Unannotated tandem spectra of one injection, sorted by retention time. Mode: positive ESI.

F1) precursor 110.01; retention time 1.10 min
(100.025,77); (105.004,100); (110.009,5)

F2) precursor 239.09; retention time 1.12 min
(192.948,48); (200.919,41); (215.964,26)
(218.928,21); (220.957,6); (228.913,12)
(239.088,100)

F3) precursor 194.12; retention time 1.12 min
(116.966,3); (118.954,8); (135.044,39)
(141.970,27); (142.978,15); (147.957,3)
(156.957,3); (170.973,60); (188.925,3)
(194.117,100)

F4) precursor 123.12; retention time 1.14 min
(100.025,78); (105.034,22); (116.966,29)
(117.966,94); (118.035,8); (123.117,100)

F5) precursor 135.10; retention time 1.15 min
(105.070,5); (107.049,25); (107.086,100)

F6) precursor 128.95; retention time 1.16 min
(101.026,5); (101.060,4); (106.005,4)
(111.010,5); (111.081,33); (111.117,4)
(114.971,4); (128.951,100)

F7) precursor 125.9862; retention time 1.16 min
(102.949,10); (102.971,100); (120.981,18)

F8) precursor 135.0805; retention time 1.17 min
(105.070,6); (107.050,34); (107.086,100)
(117.070,4); (135.081,41)

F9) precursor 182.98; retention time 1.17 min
(105.034,7); (113.964,100); (131.974,22)
(141.959,29); (141.977,14); (155.975,4)
(159.969,18)

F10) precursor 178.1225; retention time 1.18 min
(109.917,2); (119.049,22); (136.931,5)
(150.027,3); (154.942,9); (165.840,2)
(172.954,16); (178.122,100)

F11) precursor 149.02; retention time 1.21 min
(105.034,24); (107.951,5); (115.970,5)
(121.028,17); (121.039,3); (121.101,2)
(125.961,3); (130.966,9); (131.049,5)
(138.986,3); (149.023,100)

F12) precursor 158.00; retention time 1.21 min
(106.992,77); (111.969,6); (125.003,100)

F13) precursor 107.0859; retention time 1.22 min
(105.045,4); (105.070,39); (107.086,100)

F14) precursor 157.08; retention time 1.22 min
(111.081,7); (111.117,5); (115.964,3)
(116.967,6); (121.101,5); (124.831,3)
(126.955,14); (133.950,5); (139.075,5)
(139.112,11); (157.083,100)

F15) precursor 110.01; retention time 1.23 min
(100.025,72); (100.199,4); (105.004,100)

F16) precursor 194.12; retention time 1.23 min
(107.049,3); (116.966,6); (118.954,3)
(135.044,34); (141.970,26); (142.978,14)
(147.957,3); (152.962,6); (156.957,3)
(170.973,47); (188.924,2); (194.117,100)

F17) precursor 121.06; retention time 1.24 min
(105.070,6); (115.970,100)

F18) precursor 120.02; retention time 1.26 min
(102.013,16); (102.091,9); (114.971,99)
(120.024,100)

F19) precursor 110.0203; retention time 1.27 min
(100.025,58); (105.004,100)

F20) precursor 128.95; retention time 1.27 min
(101.026,8); (101.060,7); (105.955,9)
(106.004,4); (111.010,7); (111.044,5)
(111.081,38); (111.117,4); (114.971,4)
(128.951,100)

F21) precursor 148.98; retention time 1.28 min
(103.054,5); (105.034,100); (107.086,4)
(107.951,30); (115.970,25); (121.029,80)
(121.101,14); (125.961,14); (130.966,34)
(131.049,26); (138.986,13); (148.977,47)

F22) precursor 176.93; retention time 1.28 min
(107.085,4); (116.966,5); (121.101,5)
(128.951,64); (131.085,6); (135.945,24)
(139.982,5); (146.961,22); (149.023,100)
(153.956,6); (153.998,21); (158.961,9)
(159.080,8); (176.933,22)

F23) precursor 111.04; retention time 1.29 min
(101.026,88); (106.004,100)

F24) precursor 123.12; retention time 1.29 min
(100.025,76); (105.034,23); (116.966,42)
(117.966,100); (118.035,9); (123.117,96)

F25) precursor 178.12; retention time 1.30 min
(119.049,28); (136.931,3); (150.027,3)
(154.942,11); (172.952,11); (178.122,100)

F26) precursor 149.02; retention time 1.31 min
(103.054,1); (105.034,18); (107.085,1)
(107.951,4); (111.044,1); (115.970,5)
(121.028,18); (121.039,3); (121.101,3)
(125.961,1); (130.967,7); (131.049,6)
(138.986,3); (143.964,1); (149.023,100)

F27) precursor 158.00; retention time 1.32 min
(106.992,81); (111.969,6); (125.003,100)
(158.003,5)

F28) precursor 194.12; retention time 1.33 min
(107.049,2); (118.955,5); (135.044,41)
(141.970,28); (142.978,20); (147.957,5)
(156.957,5); (170.914,2); (170.973,53)
(194.117,100)

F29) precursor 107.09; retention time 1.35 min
(105.070,100)

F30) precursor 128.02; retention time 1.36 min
(100.025,46); (105.003,26); (110.009,35)
(118.035,10); (128.019,100)

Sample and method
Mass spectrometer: qExactive
Study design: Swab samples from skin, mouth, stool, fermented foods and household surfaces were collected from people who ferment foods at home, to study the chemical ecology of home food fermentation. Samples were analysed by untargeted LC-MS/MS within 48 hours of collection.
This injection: run type: blank; method: C18 reversed phase, positive mode, QExactive, data-dependent MS/MS
Data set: Fermentation Festival Samples GNPS
